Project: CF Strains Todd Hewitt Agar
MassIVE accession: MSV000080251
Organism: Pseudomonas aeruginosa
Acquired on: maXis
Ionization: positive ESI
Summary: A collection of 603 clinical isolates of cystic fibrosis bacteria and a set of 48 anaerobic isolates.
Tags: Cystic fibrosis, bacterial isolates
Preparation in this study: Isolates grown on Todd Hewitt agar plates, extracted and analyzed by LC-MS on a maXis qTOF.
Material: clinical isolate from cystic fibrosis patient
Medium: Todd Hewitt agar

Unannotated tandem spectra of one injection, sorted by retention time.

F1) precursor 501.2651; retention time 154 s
[101.077]=13 [114.092]=14 [146.054]=22 [157.135]=70 [184.106]=25 [185.129]=32 [188.072]=23 [193.095]=15 [203.101]=100 [241.081]=29 [283.093]=35 [284.098]=20 [300.119]=25 [317.143]=20

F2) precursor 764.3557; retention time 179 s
[215.139]=12 [260.124]=45 [261.130]=17 [301.150]=13 [385.246]=12 [417.230]=8 [438.234]=12 [501.253]=10 [691.330]=9 [692.314]=17 [700.316]=10 [735.874]=9 [760.407]=9 [764.357]=100

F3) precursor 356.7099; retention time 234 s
[112.113]=67 [132.101]=63 [141.100]=76 [152.081]=65 [154.157]=74 [179.094]=61 [181.096]=76 [197.129]=93 [197.174]=100 [212.149]=96 [223.155]=83 [229.157]=69 [240.145]=96 [337.207]=81

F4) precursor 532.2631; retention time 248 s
[116.070]=15 [136.079]=16 [155.081]=20 [185.130]=14 [189.085]=17 [212.103]=13 [229.155]=100 [285.195]=14 [289.133]=13 [302.146]=22 [433.181]=18 [467.734]=17 [530.300]=22 [532.270]=71

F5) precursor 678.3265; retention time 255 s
[167.084]=19 [199.070]=24 [212.102]=36 [229.153]=100 [230.156]=17 [244.127]=13 [270.106]=20 [315.146]=14 [343.200]=14 [435.208]=13 [436.181]=13 [440.250]=24 [573.280]=16 [675.313]=22

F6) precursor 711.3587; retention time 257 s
[213.122]=30 [214.125]=34 [215.133]=32 [229.155]=73 [244.129]=64 [323.166]=27 [331.160]=27 [341.182]=30 [385.695]=39 [428.213]=100 [430.218]=25 [514.206]=31 [547.765]=24 [588.298]=33

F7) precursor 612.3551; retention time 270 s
[171.151]=25 [199.107]=32 [199.144]=79 [227.103]=41 [229.157]=24 [245.113]=20 [247.126]=17 [298.210]=22 [326.176]=24 [342.182]=34 [344.181]=100 [376.237]=17 [455.261]=24 [583.324]=57

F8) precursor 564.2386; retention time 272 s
[185.149]=41 [230.094]=54 [283.120]=30 [304.116]=33 [331.135]=29 [344.088]=28 [459.169]=38 [507.688]=96 [508.200]=100 [508.291]=32 [508.683]=35 [549.723]=44 [549.806]=30 [555.690]=31

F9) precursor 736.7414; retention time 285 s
[183.112]=26 [200.139]=100 [228.135]=53 [344.183]=90 [455.262]=24 [474.742]=71 [475.244]=53 [516.826]=33 [517.304]=30 [565.839]=25 [581.323]=24 [583.322]=30 [584.310]=25 [639.340]=29

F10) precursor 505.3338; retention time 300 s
[171.059]=16 [176.093]=12 [188.953]=12 [224.121]=13 [239.094]=15 [257.156]=12 [261.153]=11 [290.944]=12 [312.969]=14 [342.170]=12 [369.200]=12 [371.024]=12 [503.593]=13 [505.336]=100

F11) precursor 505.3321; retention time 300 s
[45.998]=8 [84.045]=8 [116.072]=8 [126.063]=9 [181.089]=7 [195.017]=8 [218.096]=7 [228.062]=7 [233.201]=9 [294.763]=7 [298.094]=7 [357.118]=8 [423.113]=7 [505.331]=100

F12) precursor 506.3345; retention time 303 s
[74.985]=30 [110.069]=28 [133.082]=26 [141.116]=28 [162.047]=30 [203.105]=30 [247.124]=31 [317.992]=29 [321.861]=25 [324.903]=30 [330.936]=34 [330.980]=30 [367.684]=30 [506.337]=100

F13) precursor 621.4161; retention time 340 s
[115.037]=12 [140.967]=12 [182.945]=12 [244.988]=16 [281.017]=12 [377.940]=13 [382.891]=12 [398.875]=14 [413.260]=15 [413.995]=13 [515.420]=12 [534.793]=14 [556.337]=13 [621.417]=100

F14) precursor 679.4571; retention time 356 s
[116.921]=7 [131.001]=10 [133.086]=8 [147.035]=9 [151.018]=7 [391.960]=8 [442.821]=6 [500.828]=9 [512.971]=7 [513.029]=7 [549.291]=7 [593.059]=7 [675.049]=7 [679.457]=100

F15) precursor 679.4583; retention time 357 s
[115.039]=8 [115.962]=12 [118.091]=8 [131.001]=7 [142.065]=9 [152.078]=8 [223.107]=8 [312.962]=7 [437.198]=12 [468.222]=8 [494.506]=7 [547.855]=9 [677.678]=8 [679.458]=100

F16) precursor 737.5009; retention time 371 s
[100.083]=17 [214.998]=15 [234.177]=16 [242.193]=19 [272.160]=19 [284.202]=16 [337.103]=16 [386.882]=16 [437.185]=29 [519.993]=17 [545.146]=16 [565.504]=18 [600.233]=16 [737.502]=100

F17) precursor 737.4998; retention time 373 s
[100.081]=9 [125.032]=10 [175.041]=9 [199.181]=10 [224.144]=11 [229.124]=11 [247.075]=10 [437.192]=14 [501.738]=9 [660.846]=14 [661.025]=9 [734.537]=10 [735.572]=10 [737.503]=100

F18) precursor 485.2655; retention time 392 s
[120.964]=15 [120.995]=11 [130.049]=10 [146.003]=12 [148.033]=10 [164.007]=26 [323.154]=10 [325.271]=100 [347.249]=14 [353.123]=15 [353.155]=11 [389.180]=11 [445.231]=39 [446.234]=12

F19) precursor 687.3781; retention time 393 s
[246.060]=11 [277.144]=8 [317.138]=7 [323.164]=7 [335.153]=23 [353.164]=25 [363.219]=8 [389.674]=7 [409.191]=100 [409.293]=7 [410.192]=28 [575.531]=8 [595.346]=9 [685.483]=7

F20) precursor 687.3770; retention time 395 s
[164.032]=8 [212.244]=9 [261.757]=9 [314.973]=8 [323.158]=10 [335.158]=19 [336.151]=10 [353.167]=19 [357.149]=8 [409.188]=100 [413.252]=9 [418.233]=8 [523.172]=8 [644.362]=9

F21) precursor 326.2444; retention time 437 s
[159.068]=18 [172.076]=74 [173.083]=28 [184.079]=15 [185.081]=17 [187.088]=15 [199.096]=18 [200.102]=29 [203.149]=13 [214.124]=13 [214.163]=18 [256.156]=12 [324.235]=28 [326.248]=100

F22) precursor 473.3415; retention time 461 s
[115.037]=11 [131.003]=11 [176.035]=11 [179.973]=12 [189.965]=13 [200.956]=15 [202.053]=13 [204.926]=11 [275.153]=13 [324.038]=11 [345.177]=20 [355.281]=11 [471.212]=10 [473.346]=100

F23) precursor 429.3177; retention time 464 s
[109.097]=9 [135.085]=8 [163.139]=10 [175.139]=10 [185.151]=9 [245.044]=8 [248.079]=12 [267.253]=8 [296.822]=8 [309.266]=10 [324.338]=11 [371.156]=17 [427.208]=10 [429.318]=100

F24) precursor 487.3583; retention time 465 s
[153.013]=14 [201.122]=12 [223.127]=13 [273.114]=13 [274.102]=12 [281.870]=12 [291.167]=12 [291.921]=12 [296.011]=16 [305.130]=11 [339.237]=14 [355.325]=14 [414.716]=12 [487.361]=100

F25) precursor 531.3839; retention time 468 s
[82.952]=13 [121.105]=13 [129.104]=11 [179.123]=11 [244.867]=11 [253.161]=12 [284.276]=10 [343.218]=17 [382.278]=11 [398.066]=13 [402.094]=10 [413.204]=13 [514.437]=10 [531.383]=100

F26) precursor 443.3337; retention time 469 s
[87.048]=20 [112.114]=13 [147.111]=11 [162.993]=10 [177.091]=11 [268.959]=13 [272.909]=11 [283.017]=12 [311.174]=10 [337.132]=10 [343.141]=10 [371.185]=11 [411.138]=16 [443.335]=100

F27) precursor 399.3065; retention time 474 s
[80.947]=10 [149.131]=12 [160.062]=9 [167.086]=8 [201.204]=9 [282.325]=12 [296.312]=9 [299.156]=8 [317.285]=11 [343.130]=10 [352.368]=10 [397.225]=8 [397.729]=8 [399.307]=100

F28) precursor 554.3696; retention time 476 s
[118.091]=15 [159.135]=15 [186.126]=15 [264.163]=20 [277.151]=20 [305.175]=18 [313.190]=15 [359.086]=15 [367.319]=17 [376.237]=16 [400.139]=15 [413.332]=16 [445.278]=15 [554.369]=100

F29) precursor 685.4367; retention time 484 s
[148.036]=11 [190.072]=15 [213.088]=10 [255.171]=10 [283.134]=11 [326.131]=11 [349.940]=13 [369.342]=13 [499.102]=12 [589.524]=11 [615.857]=11 [620.443]=11 [670.655]=11 [685.436]=100

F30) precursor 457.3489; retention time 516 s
[123.121]=14 [135.117]=12 [167.083]=11 [184.894]=7 [213.058]=11 [218.116]=12 [250.089]=13 [296.359]=13 [300.832]=10 [312.128]=12 [338.970]=13 [401.248]=9 [414.274]=8 [457.347]=100

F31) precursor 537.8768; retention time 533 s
[111.120]=100 [180.104]=57 [188.117]=49 [211.151]=52 [218.035]=50 [221.136]=72 [283.267]=78 [299.307]=48 [318.174]=53 [331.169]=46 [350.281]=44 [359.191]=51 [377.212]=52 [501.346]=49

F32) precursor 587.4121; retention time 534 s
[101.061]=21 [107.966]=21 [262.139]=19 [282.158]=20 [296.155]=30 [354.853]=20 [421.255]=100 [422.390]=21 [467.315]=19 [520.129]=20 [530.344]=19 [585.391]=22 [585.595]=21 [587.406]=44

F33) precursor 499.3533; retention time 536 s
[102.053]=14 [105.067]=14 [147.077]=18 [184.893]=13 [228.177]=13 [243.128]=17 [301.985]=14 [335.219]=22 [336.220]=14 [385.206]=12 [387.210]=13 [496.329]=15 [496.818]=32 [499.358]=100

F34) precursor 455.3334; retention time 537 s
[111.041]=12 [131.083]=14 [145.107]=14 [172.077]=18 [179.150]=19 [188.068]=13 [224.132]=11 [234.076]=12 [302.131]=12 [385.183]=12 [413.260]=16 [453.330]=15 [453.525]=13 [455.330]=100

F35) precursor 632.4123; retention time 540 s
[124.051]=13 [175.136]=14 [213.114]=15 [308.157]=21 [460.267]=31 [499.283]=13 [520.285]=27 [572.391]=40 [573.390]=29 [574.400]=15 [614.544]=13 [629.411]=15 [630.407]=30 [632.410]=100

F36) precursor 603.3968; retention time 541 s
[82.040]=16 [192.075]=18 [217.140]=16 [307.198]=19 [333.139]=17 [334.129]=24 [400.234]=16 [409.275]=24 [469.354]=18 [491.269]=21 [534.324]=17 [543.368]=24 [544.382]=19 [603.401]=100

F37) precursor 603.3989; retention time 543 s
[123.125]=12 [252.145]=12 [274.154]=21 [283.997]=12 [325.211]=12 [387.263]=16 [389.205]=15 [431.247]=18 [487.331]=12 [491.276]=28 [521.395]=29 [543.382]=18 [601.352]=15 [603.400]=100

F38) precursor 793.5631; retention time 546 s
[134.068]=9 [141.161]=8 [208.137]=8 [210.882]=9 [225.256]=10 [438.883]=8 [465.254]=9 [551.327]=9 [587.184]=8 [607.394]=15 [653.386]=9 [664.456]=11 [685.428]=9 [793.567]=100

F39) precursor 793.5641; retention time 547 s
[130.158]=12 [133.087]=12 [177.112]=14 [301.109]=12 [405.229]=11 [467.206]=12 [496.277]=17 [608.396]=12 [618.449]=12 [659.927]=12 [663.454]=18 [665.459]=12 [775.624]=11 [793.560]=100

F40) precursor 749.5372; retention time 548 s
[133.087]=12 [140.027]=11 [140.965]=12 [157.098]=10 [177.112]=11 [209.079]=11 [290.094]=11 [293.135]=11 [383.188]=11 [496.259]=11 [579.416]=11 [676.070]=12 [747.509]=16 [749.538]=100

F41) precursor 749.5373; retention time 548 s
[88.119]=13 [103.039]=9 [140.060]=9 [195.001]=15 [266.854]=9 [267.127]=9 [284.811]=9 [377.241]=10 [408.312]=9 [461.027]=10 [552.490]=9 [604.541]=9 [687.459]=9 [749.538]=100

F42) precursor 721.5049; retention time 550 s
[82.944]=13 [136.080]=16 [268.115]=13 [271.118]=13 [461.318]=15 [495.261]=18 [551.514]=13 [577.524]=35 [578.520]=16 [608.443]=14 [663.454]=18 [663.499]=13 [685.436]=100 [698.988]=13

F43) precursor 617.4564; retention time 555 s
[83.084]=7 [108.088]=7 [117.087]=7 [185.888]=8 [195.109]=7 [211.113]=7 [224.132]=10 [239.089]=8 [278.264]=7 [298.165]=7 [306.179]=7 [327.978]=7 [615.575]=7 [617.457]=100

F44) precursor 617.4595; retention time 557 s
[111.078]=9 [117.087]=9 [125.101]=10 [133.086]=12 [184.897]=14 [193.087]=9 [239.092]=10 [277.237]=11 [343.210]=9 [362.238]=10 [503.297]=9 [550.962]=10 [615.573]=20 [617.459]=100

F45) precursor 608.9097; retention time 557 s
[87.044]=100 [133.087]=48 [146.913]=54 [153.173]=72 [203.127]=75 [241.856]=51 [250.113]=56 [280.184]=48 [306.152]=51 [313.311]=77 [323.740]=58 [429.282]=50 [588.398]=50 [607.372]=77

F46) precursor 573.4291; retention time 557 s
[109.099]=17 [178.873]=13 [228.958]=13 [237.149]=14 [246.153]=14 [274.954]=12 [308.225]=14 [323.136]=13 [332.146]=13 [359.214]=14 [429.269]=13 [518.756]=15 [527.353]=14 [573.430]=100

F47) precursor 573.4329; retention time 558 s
[87.047]=7 [101.059]=10 [177.083]=6 [243.941]=8 [257.931]=7 [271.069]=6 [399.284]=7 [408.191]=7 [409.224]=8 [460.271]=8 [490.029]=7 [507.247]=7 [571.388]=7 [573.435]=100

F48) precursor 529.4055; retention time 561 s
[127.087]=6 [139.905]=8 [159.079]=6 [185.083]=20 [199.080]=6 [200.854]=7 [211.055]=7 [276.053]=8 [283.273]=7 [357.239]=7 [371.222]=7 [383.841]=9 [449.220]=8 [529.406]=100

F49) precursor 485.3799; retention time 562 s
[137.135]=5 [140.069]=6 [145.097]=5 [172.184]=5 [175.147]=4 [199.181]=5 [220.073]=4 [318.855]=5 [328.655]=4 [329.171]=4 [349.871]=5 [390.216]=4 [465.185]=5 [485.381]=100

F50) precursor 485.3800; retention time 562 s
[81.072]=6 [184.886]=6 [193.123]=6 [228.234]=6 [235.057]=5 [238.986]=6 [255.062]=5 [409.071]=6 [433.406]=7 [460.370]=7 [468.355]=5 [478.311]=5 [483.299]=5 [485.379]=100

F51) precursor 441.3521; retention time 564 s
[81.074]=9 [121.065]=10 [138.007]=7 [152.151]=8 [172.035]=8 [193.156]=10 [195.125]=8 [237.127]=9 [271.108]=10 [273.134]=10 [323.268]=8 [439.233]=9 [439.305]=11 [441.353]=100

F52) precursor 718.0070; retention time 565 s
[117.091]=64 [145.090]=22 [175.131]=21 [186.122]=51 [233.170]=22 [376.172]=21 [575.500]=52 [577.516]=100 [577.591]=22 [578.521]=53 [579.533]=54 [657.419]=25 [715.453]=30 [716.429]=34

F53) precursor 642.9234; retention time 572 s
[127.150]=17 [133.085]=23 [144.075]=22 [155.096]=19 [188.103]=21 [199.125]=17 [232.131]=20 [268.095]=19 [276.152]=18 [639.154]=18 [640.412]=100 [640.908]=98 [641.412]=35 [642.925]=78

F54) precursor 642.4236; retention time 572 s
[89.059]=29 [111.120]=17 [115.073]=16 [117.091]=16 [166.086]=16 [188.106]=17 [201.102]=16 [210.115]=20 [233.168]=17 [314.740]=16 [639.419]=32 [640.407]=100 [640.908]=68 [642.423]=93

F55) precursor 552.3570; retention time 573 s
[80.048]=13 [85.032]=14 [149.057]=20 [165.055]=17 [167.073]=29 [183.063]=14 [184.067]=17 [184.889]=19 [185.083]=47 [439.228]=15 [549.341]=18 [550.342]=25 [550.628]=100 [552.352]=28

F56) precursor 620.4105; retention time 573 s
[87.045]=16 [133.085]=8 [134.093]=9 [144.075]=9 [158.098]=9 [161.024]=8 [202.118]=9 [210.118]=9 [368.272]=8 [467.201]=9 [487.322]=8 [617.411]=12 [618.463]=9 [620.405]=100

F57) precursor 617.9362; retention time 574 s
[133.085]=58 [144.075]=74 [153.092]=36 [166.091]=39 [177.112]=79 [188.105]=72 [219.125]=35 [252.166]=35 [276.153]=40 [551.342]=48 [580.159]=36 [615.440]=100 [615.578]=44 [616.424]=47

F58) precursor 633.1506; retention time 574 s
[89.929]=37 [106.967]=36 [109.105]=39 [162.113]=40 [205.122]=50 [223.066]=53 [248.126]=38 [267.140]=45 [284.148]=48 [293.171]=58 [520.276]=38 [631.363]=46 [631.398]=72 [633.153]=100

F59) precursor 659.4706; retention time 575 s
[91.054]=18 [111.121]=15 [125.101]=16 [177.110]=15 [281.164]=15 [285.810]=15 [294.137]=16 [439.203]=19 [487.929]=15 [495.270]=100 [542.364]=17 [551.330]=72 [607.390]=46 [659.473]=100

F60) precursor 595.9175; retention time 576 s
[89.060]=53 [133.087]=51 [166.090]=54 [177.108]=89 [188.102]=100 [190.121]=41 [199.132]=48 [311.300]=48 [419.385]=41 [421.251]=41 [461.267]=52 [537.314]=57 [593.587]=48 [595.921]=47

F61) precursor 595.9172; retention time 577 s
[91.075]=60 [130.156]=57 [144.077]=82 [157.000]=63 [188.104]=60 [203.125]=54 [212.136]=58 [227.130]=58 [233.179]=52 [327.333]=100 [337.106]=52 [342.765]=89 [358.276]=52 [593.601]=60

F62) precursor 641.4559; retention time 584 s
[234.147]=28 [253.139]=13 [262.138]=11 [278.136]=23 [280.155]=43 [281.159]=15 [298.166]=14 [317.184]=10 [335.193]=22 [477.316]=100 [478.318]=26 [532.301]=11 [639.406]=20 [641.446]=59

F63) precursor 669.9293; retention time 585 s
[86.102]=26 [87.044]=30 [132.105]=23 [171.095]=17 [200.116]=18 [203.128]=29 [227.121]=23 [229.132]=19 [261.168]=25 [463.301]=25 [464.328]=21 [475.286]=21 [532.369]=17 [669.927]=100

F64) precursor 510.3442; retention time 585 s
[125.134]=10 [133.088]=20 [144.078]=19 [146.932]=11 [166.085]=12 [210.119]=9 [211.246]=8 [253.288]=10 [314.250]=8 [333.184]=9 [339.289]=8 [507.365]=14 [508.349]=10 [510.345]=100

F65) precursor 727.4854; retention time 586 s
[306.164]=4 [343.205]=5 [361.212]=5 [388.246]=10 [389.254]=5 [560.386]=3 [667.472]=4 [670.434]=4 [685.438]=100 [685.523]=5 [686.440]=62 [687.442]=15 [725.466]=3 [727.486]=16

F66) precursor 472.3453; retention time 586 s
[109.064]=27 [125.060]=52 [126.063]=26 [129.061]=29 [153.053]=40 [164.130]=26 [171.067]=44 [172.129]=26 [209.200]=25 [210.115]=26 [287.877]=25 [360.216]=35 [362.232]=100 [427.357]=25

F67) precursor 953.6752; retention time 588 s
[89.060]=14 [175.128]=11 [186.129]=14 [233.930]=12 [259.168]=15 [288.191]=23 [418.725]=11 [500.354]=11 [560.381]=17 [561.399]=16 [773.476]=12 [830.536]=13 [951.716]=11 [953.676]=100

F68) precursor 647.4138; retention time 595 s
[184.886]=12 [217.120]=11 [235.132]=17 [251.087]=17 [263.125]=20 [281.135]=35 [282.124]=12 [323.157]=12 [343.207]=14 [587.382]=12 [588.392]=13 [644.436]=11 [645.432]=15 [647.417]=100

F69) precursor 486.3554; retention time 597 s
[256.926]=10 [257.261]=11 [262.098]=11 [262.110]=11 [281.224]=12 [282.151]=11 [293.878]=12 [321.142]=10 [335.259]=10 [366.398]=10 [374.231]=36 [375.233]=12 [483.416]=10 [486.353]=100

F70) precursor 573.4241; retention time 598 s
[176.067]=13 [202.129]=14 [220.972]=19 [247.103]=23 [248.087]=14 [266.144]=14 [331.234]=14 [332.237]=16 [359.234]=28 [399.238]=13 [460.263]=20 [461.300]=46 [462.302]=18 [573.425]=100

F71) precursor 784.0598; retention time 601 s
[105.069]=32 [108.084]=29 [117.091]=74 [175.132]=40 [176.131]=28 [186.126]=98 [215.142]=100 [229.145]=28 [244.167]=31 [248.167]=30 [255.159]=40 [273.188]=30 [291.220]=30 [779.027]=33

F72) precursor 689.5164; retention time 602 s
[81.067]=5 [87.046]=5 [211.065]=8 [371.244]=7 [505.351]=5 [520.319]=5 [610.456]=5 [632.448]=20 [633.450]=8 [639.919]=5 [685.439]=11 [686.441]=19 [687.430]=10 [689.517]=100

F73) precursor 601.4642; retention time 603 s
[151.065]=3 [184.890]=3 [200.944]=3 [211.096]=3 [254.761]=2 [301.222]=3 [346.060]=3 [347.166]=3 [446.285]=3 [550.384]=4 [576.295]=3 [585.456]=3 [593.095]=3 [601.464]=100

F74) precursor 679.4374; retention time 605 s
[186.121]=10 [193.083]=16 [237.076]=8 [239.090]=28 [477.323]=13 [507.289]=10 [551.331]=15 [552.327]=9 [567.313]=10 [607.382]=13 [619.425]=17 [676.461]=10 [677.410]=41 [679.437]=100

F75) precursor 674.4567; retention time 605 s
[87.047]=16 [116.089]=14 [156.137]=30 [200.160]=22 [203.125]=16 [225.855]=15 [232.961]=15 [237.073]=30 [292.123]=15 [528.380]=19 [565.305]=15 [601.109]=18 [672.436]=16 [674.454]=100

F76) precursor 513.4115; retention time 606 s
[175.041]=3 [176.066]=3 [184.886]=3 [191.026]=3 [207.160]=2 [285.819]=3 [295.112]=2 [336.223]=3 [363.780]=3 [365.116]=3 [397.788]=3 [468.566]=3 [477.211]=3 [513.412]=100

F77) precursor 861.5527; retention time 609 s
[415.175]=73 [471.239]=100 [472.240]=19 [527.303]=87 [528.303]=35 [563.230]=25 [564.232]=20 [581.239]=37 [582.241]=18 [619.291]=25 [637.300]=25 [675.352]=23 [693.365]=19 [861.552]=25

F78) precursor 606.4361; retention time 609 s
[192.064]=8 [216.135]=8 [235.129]=8 [262.148]=10 [276.159]=35 [304.155]=23 [305.158]=8 [322.165]=100 [323.165]=23 [417.280]=7 [434.290]=29 [435.294]=7 [546.415]=10 [603.414]=8

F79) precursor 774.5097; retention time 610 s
[117.088]=6 [277.107]=6 [288.158]=7 [295.137]=4 [334.167]=7 [351.171]=4 [529.977]=4 [712.462]=5 [714.488]=8 [715.487]=4 [771.476]=6 [772.023]=4 [772.498]=8 [774.508]=100

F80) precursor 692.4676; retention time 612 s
[205.089]=15 [223.097]=20 [251.094]=51 [465.263]=15 [579.312]=15 [580.342]=26 [610.451]=27 [613.317]=16 [688.477]=23 [689.480]=100 [690.472]=28 [690.537]=20 [690.967]=16 [692.465]=95

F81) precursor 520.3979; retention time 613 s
[145.099]=9 [149.096]=35 [190.122]=20 [191.108]=25 [232.135]=13 [250.143]=100 [251.147]=14 [252.151]=9 [278.137]=46 [296.149]=28 [362.277]=10 [408.271]=24 [409.285]=11 [520.400]=42

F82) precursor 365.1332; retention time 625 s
[90.980]=62 [128.104]=58 [167.147]=90 [184.886]=100 [201.126]=54 [233.911]=75 [288.246]=69 [307.219]=68 [321.186]=56 [335.387]=53 [348.002]=57 [349.315]=59 [350.331]=67 [363.156]=65

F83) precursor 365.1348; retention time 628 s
[90.982]=79 [96.086]=55 [157.090]=53 [183.188]=31 [184.174]=72 [184.887]=45 [233.153]=59 [284.295]=100 [305.169]=51 [310.351]=58 [323.144]=33 [332.103]=53 [349.315]=65 [363.156]=65

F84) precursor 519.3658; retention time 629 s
[125.135]=10 [131.168]=10 [157.088]=9 [207.173]=16 [213.039]=11 [251.053]=9 [285.837]=12 [352.973]=9 [407.240]=36 [409.241]=14 [487.398]=9 [516.355]=17 [517.365]=26 [519.363]=100

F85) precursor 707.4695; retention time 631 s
[132.105]=13 [195.801]=16 [258.170]=14 [302.210]=17 [408.762]=14 [439.307]=15 [448.303]=12 [563.444]=13 [602.329]=15 [663.457]=16 [704.955]=14 [705.465]=31 [705.800]=13 [707.470]=100

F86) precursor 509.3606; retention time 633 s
[90.986]=10 [141.048]=10 [149.032]=10 [162.015]=10 [284.296]=11 [309.312]=9 [343.142]=11 [363.808]=10 [397.234]=13 [419.390]=10 [441.308]=20 [475.534]=10 [507.334]=14 [509.359]=100

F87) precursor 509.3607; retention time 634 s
[107.088]=11 [205.049]=12 [256.263]=15 [283.264]=10 [291.288]=9 [316.797]=9 [341.156]=9 [371.165]=13 [372.183]=9 [397.233]=21 [408.784]=9 [415.803]=10 [507.335]=11 [509.361]=100

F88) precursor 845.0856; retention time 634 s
[117.092]=23 [148.169]=19 [175.134]=56 [186.126]=28 [209.134]=19 [215.145]=61 [233.172]=50 [246.192]=21 [291.221]=26 [807.058]=22 [836.462]=32 [842.596]=22 [843.561]=42 [845.090]=100

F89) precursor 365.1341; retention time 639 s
[108.009]=61 [114.126]=59 [123.114]=82 [157.080]=71 [184.165]=47 [184.900]=78 [191.023]=45 [199.133]=100 [200.203]=100 [348.288]=76 [363.149]=55 [365.137]=76

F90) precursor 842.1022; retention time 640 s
[117.090]=100 [156.096]=61 [157.100]=70 [186.127]=98 [215.147]=60 [224.883]=57 [233.176]=86 [234.171]=68 [235.182]=61 [244.165]=62 [287.192]=64 [440.267]=68 [837.593]=61 [842.112]=94

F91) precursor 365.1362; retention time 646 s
[110.100]=71 [123.042]=57 [125.092]=75 [164.861]=46 [185.174]=53 [192.172]=47 [197.119]=55 [235.136]=49 [242.931]=41 [261.102]=66 [284.289]=54 [323.141]=49 [324.328]=100 [363.330]=68
